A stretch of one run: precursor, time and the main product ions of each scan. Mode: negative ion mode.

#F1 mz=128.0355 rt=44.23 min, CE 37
[(62.2639,19)  (90.5112,17)  (128.0359,100)]

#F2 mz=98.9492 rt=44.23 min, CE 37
[(59.1184,3)  (71.2850,13)  (82.9546,3)  (98.9492,100)]

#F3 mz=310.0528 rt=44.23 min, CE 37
[(51.2577,46)  (73.0503,59)  (79.4189,41)  (102.0562,89)  (103.7698,49)  (127.3851,51)  (170.0450,100)]

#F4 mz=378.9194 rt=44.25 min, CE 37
[(56.0291,9)  (56.1272,7)  (58.6389,8)  (92.5476,8)  (129.5655,8)  (143.6025,7)  (146.9613,13)  (174.9565,100)  (216.3996,7)]

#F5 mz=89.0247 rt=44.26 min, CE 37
[(55.5579,21)  (69.9352,26)  (89.0249,100)]

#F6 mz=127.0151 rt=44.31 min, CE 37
[(126.9054,100)  (127.0491,1)]

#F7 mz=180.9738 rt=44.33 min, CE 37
[(53.5155,47)  (93.9739,63)  (112.9862,100)  (136.9841,71)  (137.6582,46)  (170.5461,44)]

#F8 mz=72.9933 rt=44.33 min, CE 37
[(54.9785,100)]

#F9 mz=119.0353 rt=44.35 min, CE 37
[(72.6267,100)  (73.2686,52)]

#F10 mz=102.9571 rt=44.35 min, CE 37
[(54.2569,72)  (58.6040,87)  (60.3531,81)  (70.9446,100)  (77.1457,100)  (86.1107,88)]

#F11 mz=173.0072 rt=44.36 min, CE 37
[(75.0089,100)  (80.0753,2)  (87.0404,2)  (154.9479,61)]

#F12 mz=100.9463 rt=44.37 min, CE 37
[(59.3626,7)  (72.5372,8)  (72.7158,8)  (73.8627,7)  (77.3742,6)  (90.1297,7)  (100.9464,100)]

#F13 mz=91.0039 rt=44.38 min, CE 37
[(69.3896,43)  (69.6575,47)  (72.2763,100)]

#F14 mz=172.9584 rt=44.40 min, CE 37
[(60.0788,3)  (66.9136,2)  (75.0089,100)  (154.9478,56)  (172.9583,5)]

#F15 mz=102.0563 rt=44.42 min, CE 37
[(75.0066,100)]

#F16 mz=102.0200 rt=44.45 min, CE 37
[(60.5338,100)]

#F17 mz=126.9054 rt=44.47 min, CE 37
[(126.9054,100)]

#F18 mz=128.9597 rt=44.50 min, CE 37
[(66.6744,47)  (72.3635,100)  (75.7603,41)]

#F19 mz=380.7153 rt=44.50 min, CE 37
[(77.6896,4)  (126.9054,100)  (211.4446,4)  (211.7653,5)  (380.7180,7)]

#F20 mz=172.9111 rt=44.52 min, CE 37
[(53.0091,3)  (72.0254,6)  (75.0089,100)  (79.9980,2)  (154.9479,54)]

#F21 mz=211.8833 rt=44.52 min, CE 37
[(71.4531,6)  (88.5059,7)  (105.8735,8)  (126.9055,100)  (151.8743,7)]

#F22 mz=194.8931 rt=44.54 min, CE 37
[(71.2777,3)  (71.2817,2)  (126.9053,100)  (194.8933,3)]

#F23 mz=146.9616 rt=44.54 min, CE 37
[(56.8338,94)  (60.1248,77)  (68.6520,100)  (70.6724,85)  (108.6448,89)  (116.0894,77)  (143.7151,87)]

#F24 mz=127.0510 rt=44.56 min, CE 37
[(126.9054,100)]

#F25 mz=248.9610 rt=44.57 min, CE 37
[(58.8542,8)  (69.2026,9)  (71.7280,35)  (71.7316,10)  (77.2796,8)  (105.3110,10)  (112.9861,100)  (146.2465,8)]

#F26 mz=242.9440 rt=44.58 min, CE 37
[(61.9811,5)  (71.0102,30)  (103.9432,5)  (118.9665,10)  (146.9617,62)  (174.9565,100)]

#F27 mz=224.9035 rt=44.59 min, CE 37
[(126.9054,100)  (224.9045,3)]

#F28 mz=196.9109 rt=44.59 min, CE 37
[(55.3477,3)  (58.3337,4)  (59.4658,4)  (59.5088,4)  (67.1947,3)  (70.5064,3)  (126.9055,100)  (155.1232,4)  (196.9111,21)]

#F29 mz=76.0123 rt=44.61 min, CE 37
[(72.4075,36)  (76.0125,100)]

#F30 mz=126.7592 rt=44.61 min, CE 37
[(126.9054,100)]

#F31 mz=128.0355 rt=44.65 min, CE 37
[(98.1365,17)  (99.7234,18)  (128.0360,100)]

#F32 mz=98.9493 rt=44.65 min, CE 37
[(52.5409,3)  (85.0364,3)  (88.4177,3)  (98.9494,100)]

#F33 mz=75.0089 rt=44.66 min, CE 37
[(72.9933,7)  (75.0089,100)]

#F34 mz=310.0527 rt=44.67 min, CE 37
[(102.0562,100)  (110.8775,44)  (161.9666,48)  (170.0443,73)  (174.0781,62)  (180.8593,48)]

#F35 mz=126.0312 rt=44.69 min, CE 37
[(52.3446,71)  (59.0861,77)  (65.2025,85)  (67.8903,77)  (90.8340,80)  (91.3688,87)  (96.8025,100)]

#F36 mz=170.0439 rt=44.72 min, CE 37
[(51.8117,11)  (70.1535,10)  (84.3340,10)  (101.3763,10)  (102.0563,100)  (107.8037,10)]

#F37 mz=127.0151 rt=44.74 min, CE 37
[(126.9054,100)]

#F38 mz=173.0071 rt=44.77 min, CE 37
[(75.0089,100)  (100.8623,2)  (111.9049,2)  (154.9479,52)]

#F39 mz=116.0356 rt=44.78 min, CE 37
[(51.6453,99)  (55.8799,86)  (56.1993,84)  (70.9623,100)  (76.3200,99)  (101.5473,95)]

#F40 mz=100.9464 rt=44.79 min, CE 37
[(51.3846,7)  (51.9998,6)  (55.2234,7)  (55.8470,6)  (77.9088,7)  (83.2632,8)  (87.3447,7)  (89.2572,7)  (100.9465,100)]

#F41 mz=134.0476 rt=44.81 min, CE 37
[(107.0365,30)  (134.0476,100)]

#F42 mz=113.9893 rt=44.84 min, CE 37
[(52.1172,81)  (63.9598,83)  (73.4001,85)  (77.2838,85)  (86.2208,91)  (94.9313,100)]

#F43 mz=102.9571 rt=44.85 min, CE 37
[(63.5141,100)  (63.7701,76)]

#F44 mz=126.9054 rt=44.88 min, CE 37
[(126.9053,100)]

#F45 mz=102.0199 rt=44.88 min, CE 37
[(54.3951,88)  (59.4231,96)  (63.2649,100)  (66.9511,97)]

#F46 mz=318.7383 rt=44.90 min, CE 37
[(65.0432,6)  (89.1132,6)  (126.9054,24)  (195.0449,6)  (318.7387,100)]

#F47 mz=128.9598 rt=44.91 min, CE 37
[(52.0783,78)  (53.5370,71)  (72.3628,87)  (72.3662,100)  (83.3223,70)  (85.0126,71)  (107.4246,67)  (108.7894,85)  (126.7839,79)]

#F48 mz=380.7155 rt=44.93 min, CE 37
[(66.3675,4)  (73.2584,3)  (81.4207,4)  (90.2807,3)  (126.9054,100)  (207.6009,4)  (248.5347,4)  (380.7133,8)]

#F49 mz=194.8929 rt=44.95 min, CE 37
[(126.9054,100)  (194.8936,2)]

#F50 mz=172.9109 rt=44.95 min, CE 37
[(75.0089,100)  (101.8713,3)  (144.1722,2)  (154.9478,51)  (157.0352,3)]

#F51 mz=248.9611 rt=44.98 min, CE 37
[(71.6757,19)  (71.6790,9)  (71.9511,7)  (73.4967,8)  (112.9860,100)  (141.7704,8)]

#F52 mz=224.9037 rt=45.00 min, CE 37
[(126.9053,100)  (224.9037,2)]

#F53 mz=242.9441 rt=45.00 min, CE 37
[(55.9976,6)  (62.0946,6)  (71.0083,11)  (71.0123,27)  (118.9661,12)  (146.9613,67)  (155.1319,5)  (174.9565,100)  (196.1764,6)]

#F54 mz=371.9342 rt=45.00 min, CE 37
[(126.9055,100)  (138.9636,15)  (213.1311,18)  (306.1403,17)  (313.3578,17)  (319.8719,18)  (347.4062,15)  (351.0616,19)]

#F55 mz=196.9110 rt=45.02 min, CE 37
[(72.0789,10)  (98.8870,4)  (126.9055,100)  (196.9115,10)]

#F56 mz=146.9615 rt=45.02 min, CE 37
[(51.0253,83)  (53.0676,85)  (81.9897,97)  (95.1129,85)  (142.0541,100)]

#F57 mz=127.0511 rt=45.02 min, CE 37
[(126.9053,100)  (127.0516,1)]

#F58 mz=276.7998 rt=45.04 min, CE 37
[(93.9665,2)  (126.9052,100)  (215.7939,2)  (276.7999,71)]

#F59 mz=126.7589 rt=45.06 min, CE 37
[(126.9053,100)]

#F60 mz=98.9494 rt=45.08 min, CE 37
[(51.6815,3)  (56.3551,3)  (62.7886,2)  (63.5501,3)  (72.3698,2)  (87.2356,2)  (98.9493,100)]

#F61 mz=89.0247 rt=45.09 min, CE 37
[(51.4164,22)  (52.5595,24)  (52.5669,23)  (73.4095,31)  (75.5868,25)  (82.1916,26)  (89.0245,100)]

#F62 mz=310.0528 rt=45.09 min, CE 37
[(56.0770,51)  (94.8566,54)  (102.0561,87)  (146.8704,65)  (170.0440,63)  (174.0777,100)  (223.2478,69)]

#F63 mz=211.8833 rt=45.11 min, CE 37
[(53.1086,7)  (68.9965,7)  (100.7771,8)  (107.5591,8)  (114.2085,7)  (126.9052,100)  (208.7290,7)]

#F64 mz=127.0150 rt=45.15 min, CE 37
[(126.9053,100)]

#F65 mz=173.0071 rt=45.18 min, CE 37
[(75.0089,100)  (86.9705,3)  (122.9302,3)  (154.9479,60)]

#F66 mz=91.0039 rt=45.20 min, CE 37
[(51.8315,88)  (52.0361,95)  (52.2260,100)  (68.5751,91)  (71.1145,89)  (71.8356,85)]

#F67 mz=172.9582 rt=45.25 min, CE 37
[(75.0090,100)  (154.9478,46)  (167.0249,3)  (172.9581,6)]

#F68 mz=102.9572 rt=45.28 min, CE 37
[(72.2760,100)  (74.7916,50)  (77.7415,44)  (88.4179,54)]

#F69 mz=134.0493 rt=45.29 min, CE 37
[(72.1880,6)  (92.0257,8)  (107.0367,36)  (134.0478,100)]

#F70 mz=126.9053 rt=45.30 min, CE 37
[(126.9052,100)]

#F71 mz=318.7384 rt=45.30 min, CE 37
[(64.3898,5)  (64.5840,4)  (77.8503,6)  (126.9055,27)  (127.5439,4)  (146.3191,4)  (185.3175,4)  (318.7384,100)]

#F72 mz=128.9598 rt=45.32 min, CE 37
[(58.4095,69)  (69.5152,74)  (72.9789,100)  (74.2820,63)  (79.1330,57)  (79.8198,56)  (80.8306,70)  (85.3405,73)  (95.0084,64)  (121.0881,63)]

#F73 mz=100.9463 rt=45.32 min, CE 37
[(51.9365,9)  (59.2642,9)  (75.0985,7)  (85.8007,9)  (100.9464,100)]

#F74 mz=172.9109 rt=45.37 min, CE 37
[(73.2610,3)  (75.0090,100)  (154.9480,42)]

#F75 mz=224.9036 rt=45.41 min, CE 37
[(71.8877,4)  (126.9053,100)  (224.9046,4)]

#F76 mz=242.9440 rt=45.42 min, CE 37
[(50.3196,5)  (57.6368,7)  (66.7716,6)  (72.2018,11)  (118.9669,15)  (146.9618,56)  (174.9570,100)]

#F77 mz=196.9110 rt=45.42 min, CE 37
[(54.0855,4)  (71.0092,19)  (126.9053,100)  (193.1723,3)  (196.9111,22)]

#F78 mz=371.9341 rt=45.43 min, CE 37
[(63.7484,18)  (65.5653,19)  (126.9056,100)  (178.4966,20)  (353.5727,21)]

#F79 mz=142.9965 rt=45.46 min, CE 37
[(75.0090,100)  (85.8634,7)  (122.0550,10)  (132.0970,9)]

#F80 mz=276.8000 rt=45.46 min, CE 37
[(54.8734,3)  (104.2059,3)  (109.7728,3)  (120.6190,3)  (126.9056,100)  (159.7650,3)  (276.8001,96)]

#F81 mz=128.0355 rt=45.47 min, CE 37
[(50.9534,14)  (61.5276,14)  (63.8699,15)  (94.5777,14)  (95.7992,15)  (99.4226,16)  (128.0356,100)]

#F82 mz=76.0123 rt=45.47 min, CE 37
[(56.8304,19)  (59.5332,23)  (63.8194,19)  (64.2634,22)  (65.9471,19)  (71.6092,19)  (76.0124,100)]

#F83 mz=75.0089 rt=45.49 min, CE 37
[(72.9932,6)  (75.0089,100)]

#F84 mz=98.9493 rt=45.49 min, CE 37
[(57.3061,2)  (68.3962,3)  (72.4067,4)  (98.9493,100)]

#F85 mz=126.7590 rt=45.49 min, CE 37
[(126.9054,100)]

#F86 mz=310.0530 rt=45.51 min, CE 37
[(72.0757,100)  (102.0569,20)  (170.0442,26)  (174.0782,25)  (265.8938,25)]

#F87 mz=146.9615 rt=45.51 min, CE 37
[(75.7372,93)  (126.1039,100)]

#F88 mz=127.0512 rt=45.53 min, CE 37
[(126.9053,100)]

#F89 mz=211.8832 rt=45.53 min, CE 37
[(65.8355,7)  (70.8718,8)  (126.9055,100)]

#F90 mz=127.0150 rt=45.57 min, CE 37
[(126.9053,100)]

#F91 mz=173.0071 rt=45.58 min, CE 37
[(67.1934,3)  (71.7346,10)  (75.0089,100)  (79.5951,2)  (90.4212,2)  (138.8096,2)  (154.9477,58)]

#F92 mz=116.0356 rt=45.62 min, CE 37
[(51.4807,100)  (55.4048,88)  (64.1092,83)  (79.2506,94)  (87.3803,94)  (95.7186,80)]

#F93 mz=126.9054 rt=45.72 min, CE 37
[(126.9054,100)]

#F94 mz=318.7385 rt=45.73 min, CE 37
[(126.9054,25)  (140.9227,4)  (274.0442,5)  (318.7384,100)]

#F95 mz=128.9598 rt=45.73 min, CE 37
[(73.5358,86)  (78.9990,93)  (88.1705,97)  (92.6474,100)  (111.0583,99)]

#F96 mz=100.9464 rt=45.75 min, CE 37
[(72.7391,7)  (72.9816,8)  (78.1756,8)  (100.9462,100)]

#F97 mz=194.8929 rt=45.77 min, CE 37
[(53.4610,1)  (58.2553,1)  (72.6018,2)  (126.9054,100)  (194.8929,4)]

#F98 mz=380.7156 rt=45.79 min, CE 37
[(126.9054,100)  (233.9452,4)  (253.7258,5)  (380.7155,8)]

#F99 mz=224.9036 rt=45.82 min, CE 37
[(71.8873,2)  (126.9054,100)  (224.9044,5)]

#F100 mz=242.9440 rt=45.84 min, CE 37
[(118.9668,10)  (146.9615,44)  (159.1709,5)  (170.9797,5)  (174.9563,100)]

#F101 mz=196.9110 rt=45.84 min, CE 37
[(64.4759,3)  (86.5825,3)  (98.9501,4)  (103.8297,4)  (126.9052,100)  (196.9112,19)]

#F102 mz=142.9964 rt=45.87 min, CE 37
[(51.2072,6)  (51.9325,7)  (52.2095,7)  (54.4825,7)  (57.6655,7)  (72.1300,11)  (72.1334,14)  (75.0091,100)  (99.6059,8)  (102.1320,8)]

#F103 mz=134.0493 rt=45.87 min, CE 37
[(73.8900,6)  (83.0966,7)  (83.1021,6)  (107.0368,26)  (134.0477,100)]

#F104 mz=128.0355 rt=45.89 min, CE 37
[(61.6688,14)  (76.2953,16)  (91.1344,15)  (128.0358,100)]

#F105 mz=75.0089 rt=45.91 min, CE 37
[(72.9933,8)  (75.0090,100)]

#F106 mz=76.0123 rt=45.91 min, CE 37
[(71.2478,18)  (72.4517,16)  (72.9548,17)  (76.0126,100)]

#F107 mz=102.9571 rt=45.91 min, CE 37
[(52.4985,86)  (59.4081,89)  (72.7122,100)  (74.7053,83)]

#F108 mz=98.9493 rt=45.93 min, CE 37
[(69.0379,3)  (76.9297,3)  (88.9547,3)  (98.9494,100)]

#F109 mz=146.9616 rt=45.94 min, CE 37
[(54.4112,88)  (55.2923,100)  (79.2588,83)  (104.3383,85)  (129.5109,93)]

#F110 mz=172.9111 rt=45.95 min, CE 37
[(52.6362,3)  (74.8208,3)  (75.0091,100)  (84.7521,3)  (154.9480,57)]

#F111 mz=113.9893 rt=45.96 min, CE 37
[(54.7354,81)  (69.9367,67)  (71.2771,63)  (72.1572,68)  (72.4020,100)  (106.4607,66)]

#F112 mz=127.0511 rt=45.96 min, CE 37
[(126.9053,100)]

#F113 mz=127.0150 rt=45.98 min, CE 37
[(126.9054,100)]

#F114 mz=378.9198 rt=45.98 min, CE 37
[(118.9666,10)  (134.0334,9)  (146.9618,22)  (174.9565,100)]

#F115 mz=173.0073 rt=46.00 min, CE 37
[(72.0236,5)  (75.0090,100)  (154.9479,58)]

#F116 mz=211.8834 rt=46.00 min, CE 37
[(50.3552,6)  (55.5722,6)  (59.5123,7)  (71.0091,45)  (82.5287,7)  (97.3827,9)  (126.9054,100)  (153.8120,7)]

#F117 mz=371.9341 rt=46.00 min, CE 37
[(63.4941,17)  (77.2176,16)  (77.2225,20)  (126.9052,100)  (185.0000,17)  (368.9188,21)]

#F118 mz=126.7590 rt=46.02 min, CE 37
[(126.9052,100)]

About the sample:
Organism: Mus musculus
Mass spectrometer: Thermo Q Exactive Plus Orbitrap
Genotype: wild type
Time: 60 min after glutamine
Treatment: 5 mM glutamine resupply after glutamine-free medium
Material: primary hepatocytes
This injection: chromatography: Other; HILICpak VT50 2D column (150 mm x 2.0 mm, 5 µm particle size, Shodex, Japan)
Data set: GLS2KO vs WT mouse hepatocytes
Accession: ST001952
